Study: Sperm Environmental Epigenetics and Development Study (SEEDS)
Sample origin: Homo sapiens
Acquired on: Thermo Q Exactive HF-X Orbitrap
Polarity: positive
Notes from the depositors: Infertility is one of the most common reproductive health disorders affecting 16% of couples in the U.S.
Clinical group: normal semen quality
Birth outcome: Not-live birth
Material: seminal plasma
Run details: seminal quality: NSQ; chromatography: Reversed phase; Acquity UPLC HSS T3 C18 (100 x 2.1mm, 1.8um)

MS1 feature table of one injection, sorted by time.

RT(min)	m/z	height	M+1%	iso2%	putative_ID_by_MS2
0.47	102.115	1.1e9	1	-
0.47	203.223	8.1e8	0	1
0.47	93.602	4.1e8	1	-
0.47	85.089	3.8e8	-	-
0.47	129.139	2.6e8	7	-	C7H17N2+
0.47	102.617	1.3e8	-	-
0.47	204.226	8.5e7	5	-
0.47	71.073	8.1e7	-	-
0.47	123.014	7.1e7	-	-
0.47	94.104	4.6e7	-	-
0.47	85.590	4.3e7	-	-
0.47	183.142	3.6e7	19	-
0.49	120.981	3.2e8	1	-
0.49	86.993	2.5e8	12	15
0.49	112.112	2.0e8	7	-	C7H14N+
0.50	105.003	8.6e8	1	17
0.50	102.970	5.4e8	1	1
0.50	119.019	3.9e8	2	14
0.50	146.165	3.7e8	8	-	spermidine, C7H19N3 [M+H]+
0.50	84.960	2.9e8	1	1
0.50	72.081	1.6e8	4	-
0.50	89.107	1.5e8	4	-
0.50	132.998	1.3e8	13	65
0.50	106.004	1.2e8	6	-
0.50	116.986	1.2e8	-	-
0.50	123.014	1.2e8	13	13
0.50	218.984	9.0e7	21	30
0.50	101.008	8.3e7	11	13
0.50	148.976	8.0e7	-	-
0.50	216.951	7.6e7	10	13
0.50	142.590	6.8e7	-	-
0.50	130.965	5.9e7	-	-
0.50	133.035	5.4e7	10	12
0.50	151.009	4.8e7	12	13
0.50	120.020	4.8e7	8	-
0.50	137.030	3.9e7	12	13
0.50	147.014	3.9e7	12	13
0.50	144.948	3.3e7	-	-
0.52	84.081	1.2e8	5	-
0.52	204.134	9.2e7	-	-	C8H18N3O3+
0.52	213.098	7.0e7	7	-
0.52	131.082	6.5e7	-	-
0.52	243.109	5.2e7	-	-	C9H15N4O4+
0.52	148.116	4.8e7	-	-
0.54	158.963	6.3e7	5	-
0.57	226.951	4.2e8	-	-
0.57	90.977	2.4e8	-	-
0.57	191.077	1.3e8	7	-
0.57	169.095	8.6e7	7	-
0.57	174.938	3.2e7	-	-
0.59	200.041	5.4e7	6	-
0.61	175.119	1.7e9	7	-
0.61	156.077	3.8e8	7	-	C6H10N3O2+
0.61	110.071	8.4e7	-	-	C5H8N3+
0.62	133.061	3.1e7	-	-
0.64	104.107	4.1e9	-	-
0.64	258.110	3.3e9	9	1
0.64	239.106	7.9e8	8	5
0.64	84.044	3.4e8	-	-
0.64	102.055	2.0e8	-	-
0.64	149.064	1.7e8	-	-
0.64	106.050	7.8e7	-	-	C3H8NO3+
0.64	90.055	7.2e7	-	-
0.64	184.073	4.9e7	-	-	C5H15NO4P+
0.64	74.060	4.9e7	-	-
0.64	131.053	3.8e7	-	-
0.64	148.080	3.6e7	-	-
0.64	134.045	3.5e7	-	-
0.65	280.092	3.7e7	-	-
0.65	262.103	3.5e7	-	-
0.67	203.053	1.9e8	6	-
0.67	235.092	1.6e8	8	-
0.67	138.055	5.2e7	-	-	C7H8NO2+
0.67	204.098	4.9e7	-	-	C7H14N3O4+
0.67	99.044	3.5e7	-	-
0.69	433.204	2.7e8	-	-	C16H29N6O8+
0.69	132.075	7.8e7	-	-
0.69	304.161	7.3e7	-	-	C11H22N5O5+
0.69	205.082	4.9e7	9	-	C7H13N2O5+
0.69	276.155	3.0e7	-	-
0.70	133.080	3.9e8	-	-
0.70	138.055	3.2e8	9	-	C7H8NO2+
0.70	327.145	2.1e8	-	-
0.70	217.106	2.0e8	-	-
0.70	490.215	1.9e8	44	-
0.70	116.070	6.1e7	-	-
0.70	90.055	6.0e7	-	-
0.72	276.119	3.5e8	11	-	C10H18N3O6+
0.72	320.109	1.2e8	10	-
0.72	253.129	9.4e7	12	-
0.72	144.066	8.6e7	13	-	C6H10NO3+
0.74	204.087	9.8e8	9	1	C8H14NO5+
0.74	222.097	4.4e8	9	1	C8H16NO6+
0.74	138.055	4.1e8	7	-	C7H8NO2+
0.74	186.076	3.9e8	9	1	C8H12NO4+
0.74	249.108	3.6e8	-	-	C9H17N2O6+
0.74	244.079	2.6e8	9	1	C8H15NNaO6+
0.74	126.055	8.1e7	6	-
0.74	96.044	5.2e7	4	-
0.74	376.146	5.1e7	-	-	C13H22N5O8+
0.74	168.066	4.7e7	6	-
0.74	465.169	3.9e7	-	-
0.75	104.107	2.7e8	-	-
0.75	591.292	1.5e8	57	-
0.75	74.096	8.4e7	-	-
0.76	277.103	7.6e8	12	-	C10H17N2O7+
0.76	394.530	1.2e8	53	-
0.76	336.140	1.0e8	-	-
0.76	296.150	5.7e7	-	-
0.76	296.400	3.2e7	-	-
0.78	160.133	2.6e8	8	-	C8H18NO2+
0.78	204.087	2.5e8	-	-	C8H14NO5+
0.78	258.145	1.9e8	13	-	C11H20N3O4+
0.78	267.629	1.5e8	24	-
0.78	377.130	1.4e8	13	-	C13H21N4O9+
0.78	188.128	5.1e7	9	-	C9H18NO3+
0.78	319.140	4.8e7	18	-
0.78	176.128	4.7e7	-	-	C8H18NO3+
0.78	118.123	4.3e7	5	-
0.78	370.172	4.0e7	15	-
0.78	202.082	3.8e7	7	-	C7H12N3O4+
0.78	146.118	3.3e7	-	-	C7H16NO2+
0.79	104.107	2.5e8	-	-
0.81	249.108	1.2e8	9	-	C9H17N2O6+
0.81	187.058	3.1e7	10	-
0.82	215.016	1.5e8	-	-
0.82	101.023	5.3e7	-	-
0.82	98.984	3.4e7	-	-
0.84	277.103	3.5e8	11	-	.gamma.-Glutamyl-L-glutamic Acid, C10H16N2O7 [M+H]+
0.86	160.133	1.9e8	8	-	C8H18NO2+
0.86	267.109	1.5e8	12	-
0.86	467.543	4.2e7	65	-
0.88	177.039	2.8e8	7	-
0.88	314.638	9.6e7	24	-
0.88	199.021	5.3e7	-	-
0.88	95.013	4.9e7	-	-	C5H3O2+
0.88	141.018	3.7e7	-	-	C6H5O4+
0.88	129.018	2.8e7	6	-	C5H5O4+
0.89	369.187	1.2e8	56	-
0.89	157.024	7.2e7	-	-
0.89	553.278	4.7e7	54	-
0.91	244.093	7.9e7	11	-
0.91	400.518	3.6e7	46	-
0.93	72.081	8.0e8	5	-
0.93	315.166	3.7e7	13	-	C13H23N4O5+
0.96	118.086	5.3e9	5	-
0.96	85.028	4.8e7	6	-
0.98	204.123	3.0e9	10	1	C9H18NO4+
0.98	230.113	3.3e8	10	1
0.98	186.112	9.6e7	9	-	C9H16NO3+
0.98	196.060	6.2e7	10	-
0.98	213.087	3.1e7	8	-	C9H13N2O4+
0.98	171.076	3.0e7	-	-	C7H11N2O3+
1.02	353.174	3.7e7	29	-
1.04	104.107	1.1e8	-	-
1.05	378.150	3.5e8	15	2
1.07	358.374	1.1e8	-	-
1.07	447.716	1.0e8	45	-
1.07	358.574	1.0e8	-	-
1.07	447.967	9.0e7	-	-
1.13	212.008	3.8e7	-	-
1.14	215.016	1.2e9	7	2
1.14	129.018	1.1e9	5	1	C5H5O4+
1.14	139.003	6.4e8	6	1	C6H3O4+
1.14	147.029	4.9e8	6	1	C5H7O5+
1.14	157.013	2.3e8	6	1	C6H5O5+
1.14	111.008	2.2e8	6	-	C5H3O3+
1.14	175.024	2.1e8	7	1	C6H7O6+
1.14	193.034	2.0e8	7	1	Citric acid, C6H8O7 [M+H]+
1.14	210.061	6.9e7	7	1	Citric acid, C6H8O7 [M+NH4]+
1.14	199.083	5.5e7	7	-	C7H11N4O3+
1.14	407.043	5.2e7	-	-
1.14	87.008	5.0e7	4	-	C3H3O3+
1.14	181.072	3.9e7	7	-	C7H9N4O2+
1.14	171.029	3.5e7	8	-	C7H7O5+
1.19	169.036	1.3e9	6	1	C5H5N4O3+
1.19	361.062	5.7e7	-	-
1.19	472.695	3.6e7	-	-
1.22	129.018	7.7e8	-	-	C5H5O4+
1.22	139.003	4.4e8	-	-	C6H3O4+
1.22	187.108	1.5e8	9	1	C8H15N2O3+
1.22	308.021	9.7e7	21	-
1.22	195.111	5.0e7	-	-
1.22	258.108	3.1e7	12	-
1.24	123.055	5.3e7	-	-	C6H7N2O+
1.24	212.008	3.9e7	14	-
1.24	286.155	3.2e7	31	-
1.28	210.597	1.3e8	-	-
1.28	262.128	8.3e7	11	-
1.30	269.113	7.4e7	13	-	C12H17N2O5+
1.32	248.149	3.4e8	12	-	CAR 4:0;O, C11H21NO5 [M+H]+
1.32	330.669	2.8e7	-	-
1.34	152.032	4.7e7	-	-
1.34	84.044	4.0e7	4	-
1.34	337.165	3.6e7	44	-
1.36	235.061	7.0e8	7	3
1.36	166.072	4.0e8	-	-	C6H8N5O+
1.36	177.058	3.5e8	6	3	C7H13O3S+
1.36	159.047	1.8e8	6	4	C7H11O2S+
1.36	335.097	1.7e8	10	6
1.36	135.011	1.3e8	3	3	C4H7O3S+
1.36	104.107	1.1e8	-	-
1.36	306.100	5.3e7	11	4	C12H20NO6S+
1.36	232.052	4.1e7	-	-
1.36	236.060	3.5e7	22	4
1.40	104.107	7.9e7	-	-
1.42	130.050	3.3e8	7	-	C5H8NO3+
1.42	308.146	1.1e8	25	-
1.44	139.003	1.0e8	-	-	C6H3O4+
1.47	266.640	6.6e7	-	-
1.48	310.140	2.3e9	16	-	C14H20N3O5+
1.48	293.113	3.8e7	17	-	C14H17N2O5+
1.50	259.104	3.1e8	10	-	Acadesine, C9H14N4O5 [M+H]+
1.50	217.118	4.9e7	10	-	H-thr-pro-oh, C9H16N2O4 [M+H]+
1.50	332.121	3.0e7	-	-
1.52	136.076	2.8e8	-	-	C8H10NO+
1.54	248.149	2.3e8	-	-	CAR 4:0;O, C11H21NO5 [M+H]+
1.54	95.049	1.8e8	6	-
1.54	121.065	8.3e7	9	2	C8H9O+
1.54	107.049	2.8e7	8	-
1.56	182.081	1.1e10	10	1
1.56	136.076	2.4e9	8	-	C8H10NO+
1.56	165.055	2.1e9	-	-
1.56	123.044	1.1e9	0	-
1.56	119.049	5.4e8	9	-	C8H7O+
1.56	91.054	2.6e8	7	-
1.56	363.155	9.1e7	18	-	C18H23N2O6+
1.56	124.048	8.3e7	5	-
1.56	148.047	4.6e7	4	-
1.56	118.065	3.6e7	-	-	C8H8N+
1.56	183.079	3.5e7	-	-
1.56	103.054	3.0e7	9	-
1.58	123.044	9.5e8	0	-
1.58	119.049	4.5e8	11	-	C8H7O+
1.58	104.107	6.3e7	-	-
1.60	182.085	3.3e7	-	-
1.67	104.107	7.8e7	-	-
1.69	365.167	6.7e7	27	-
1.72	245.077	2.3e8	10	-
1.72	288.203	1.3e8	14	-
1.72	441.209	4.0e7	19	103	C18H29N6O7+
1.74	132.102	7.6e9	7	-
1.74	267.058	2.8e8	9	1
1.74	376.171	3.1e7	-	-
1.75	86.096	1.7e9	8	-
1.75	113.035	4.1e8	12	3
1.77	470.186	2.9e7	19	-	C17H29N5NaO9+
1.79	86.096	1.4e9	10	-
1.79	104.107	4.8e7	-	-
1.79	235.061	3.9e7	-	-
1.82	448.204	7.3e7	19	2	C17H30N5O9+
1.86	262.091	5.1e7	10	-
1.88	154.084	7.3e7	9	-
1.90	132.102	8.6e9	7	-
1.90	86.096	1.5e9	-	-
1.90	133.099	3.1e7	6	-
1.92	154.084	9.4e7	7	-
1.94	132.105	4.4e7	-	-
1.94	132.106	3.2e7	-	-
1.96	133.105	2.8e8	-	-
2.04	104.107	5.4e7	-	-
2.11	104.107	4.8e7	-	-
2.18	218.139	3.8e8	11	1
2.23	331.161	1.8e8	31	-
2.31	364.156	8.6e7	56	-
2.36	395.191	6.3e7	37	-
2.36	409.941	6.2e7	34	-
2.36	410.192	5.0e7	-	-
2.38	365.659	1.1e8	32	-
2.43	395.683	3.2e8	38	-
2.43	387.181	1.5e8	-	-
2.43	387.432	1.1e8	-	-
2.43	372.667	1.1e8	30	-
2.43	515.907	4.5e7	9	-
2.46	366.680	4.8e7	31	-
2.46	132.102	4.6e7	-	-
2.48	104.107	4.0e7	-	-
2.50	132.102	4.5e7	-	-
2.50	297.472	3.8e7	-	-
2.55	168.063	1.1e8	-	-
2.58	267.150	2.9e7	22	-
2.60	259.632	3.0e8	22	-
2.62	331.161	3.1e8	32	-
2.62	268.104	1.3e8	11	-
2.64	413.445	1.3e8	37	-
2.64	413.695	1.0e8	-	-
2.64	550.925	3.9e7	-	-
2.66	423.701	4.0e7	-	-
2.71	424.193	1.0e9	41	-
2.71	392.683	2.7e8	36	-
2.71	262.124	2.5e8	36	-
2.75	284.099	1.1e8	-	-	C10H14N5O5+
2.75	137.046	6.4e7	-	-
2.78	395.683	2.8e8	37	-
2.80	287.177	5.8e7	24	-
2.82	406.959	3.0e7	-	-
2.89	424.193	4.5e8	41	-
2.89	262.165	1.2e8	13	-	CAR 5:0;O, C12H23NO5 [M+H]+
2.92	104.107	3.4e7	-	-
2.94	331.179	1.1e8	-	-
2.96	375.115	2.8e8	14	-
2.96	257.113	3.6e7	12	-
2.99	424.193	4.2e8	40	-
3.06	324.153	1.3e9	31	-
3.06	647.300	8.7e7	-	-	C25H43N8O12+
3.10	167.056	6.2e7	-	-	C6H7N4O2+
3.15	183.051	4.8e7	-	-	C6H7N4O3+
3.15	104.107	3.2e7	-	-
3.18	249.076	2.8e7	7	-
3.25	437.714	3.0e7	43	-
3.25	104.107	2.8e7	-	-
3.32	120.080	1.7e8	8	9	C8H10N+
3.32	274.165	6.8e7	-	-	CAR 6:1;O, C13H23NO5 [M+H]+
3.35	166.086	7.1e9	10	1
3.35	439.182	1.2e8	21	-	C19H27N4O8+
3.35	91.054	3.6e7	-	-
3.36	120.081	4.7e9	9	-	C8H10N+
3.36	107.049	9.5e7	7	-
3.36	149.060	7.9e7	9	-
3.36	167.084	3.2e7	12	-
3.38	247.129	3.4e7	14	-	C10H19N2O5+
3.38	167.056	3.3e7	-	-
3.50	482.722	2.1e8	54	-
3.50	482.972	2.1e8	-	-
3.50	643.293	5.8e7	93	-
3.50	483.473	4.4e7	-	-
3.52	166.073	6.7e7	-	-
3.59	486.225	4.1e8	55	-
3.59	486.476	4.0e8	-	-
3.59	431.969	3.1e8	45	-
3.59	432.220	2.6e8	-	-
3.59	575.624	1.7e8	87	-
3.59	647.965	1.2e8	98	-
3.59	486.977	9.0e7	-	-
3.59	432.721	4.7e7	-	-
3.59	276.180	4.2e7	-	-	CAR 6:0;O, C13H25NO5 [M+H]+
3.59	504.246	3.7e7	67	-
3.59	862.932	3.1e7	93	-
3.69	100.076	5.0e7	-	-
3.74	448.457	5.6e7	-	-
3.76	232.154	3.2e9	12	1
3.76	492.232	1.2e8	56	-
3.76	492.483	1.2e8	-	-
3.76	655.974	2.9e7	113	-
3.76	492.984	2.9e7	-	-
3.78	311.123	3.1e8	-	-	Glutamyltyrosine, C14H18N2O6 [M+H]+
3.80	274.165	2.7e8	14	-	CAR 6:1;O, C13H23NO5 [M+H]+
3.80	191.073	3.4e7	7	3
3.83	249.076	9.8e7	7	3
3.83	486.471	4.1e7	54	-
3.83	486.722	4.0e7	-	-
3.85	451.961	5.0e7	-	-
3.90	412.978	3.9e8	43	-
3.90	413.228	3.5e8	-	-
3.90	223.108	3.0e7	-	-
3.92	245.647	1.3e9	-	-
3.94	247.129	1.5e8	11	-	C10H19N2O5+
4.09	398.474	1.4e9	38	-
4.09	398.724	1.2e9	-	-
4.09	530.962	2.7e8	-	-
4.09	494.911	3.3e7	76	-
4.19	279.134	1.4e8	15	-	tyrosyl-proline, C14H18N2O4 [M+H]+
4.21	407.956	4.5e7	42	-
4.21	408.207	3.9e7	-	-
4.21	323.187	2.9e7	-	-
4.28	276.180	1.3e8	-	-	CAR 6:0;O, C13H25NO5 [M+H]+
4.28	398.970	4.8e7	-	-
4.31	552.762	7.8e7	54	-
4.33	468.896	3.9e8	71	-
4.33	702.840	8.0e7	70	-
4.37	409.555	1.6e9	-	-
4.37	337.530	6.1e8	54	-
4.37	505.791	1.5e8	54	-
4.40	462.482	4.4e7	43	-
4.40	462.732	4.1e7	-	-
4.42	425.902	6.0e7	-	-
4.44	468.896	1.4e8	67	-
4.44	387.709	3.0e7	-	-
4.44	702.840	3.0e7	-	-
4.47	188.071	1.3e9	12	-
4.47	205.097	1.3e9	12	-
4.47	146.060	9.6e7	-	-
4.47	549.000	7.6e7	-	-
4.47	144.081	5.7e7	-	-
4.47	639.794	5.7e7	63	-
4.47	118.065	5.2e7	-	-
4.47	549.251	4.8e7	-	-
4.47	159.092	4.3e7	-	-
4.49	384.115	5.8e8	16	-	S-N6-succinyladenosine, C14H17N5O8 [M+H]+
4.49	520.015	1.0e8	-	-
4.49	520.265	5.8e7	-	-
4.49	416.213	3.9e7	-	-
4.49	253.076	2.9e7	-	-
4.51	229.155	7.8e7	-	-
4.53	668.305	2.1e8	63	-
4.53	398.970	4.5e7	-	-
4.60	432.209	6.9e8	19	2	C17H30N5O8+
4.60	116.071	9.3e7	-	-
4.60	454.191	3.8e7	-	-	C17H29N5NaO8+
4.62	229.155	1.3e9	12	-
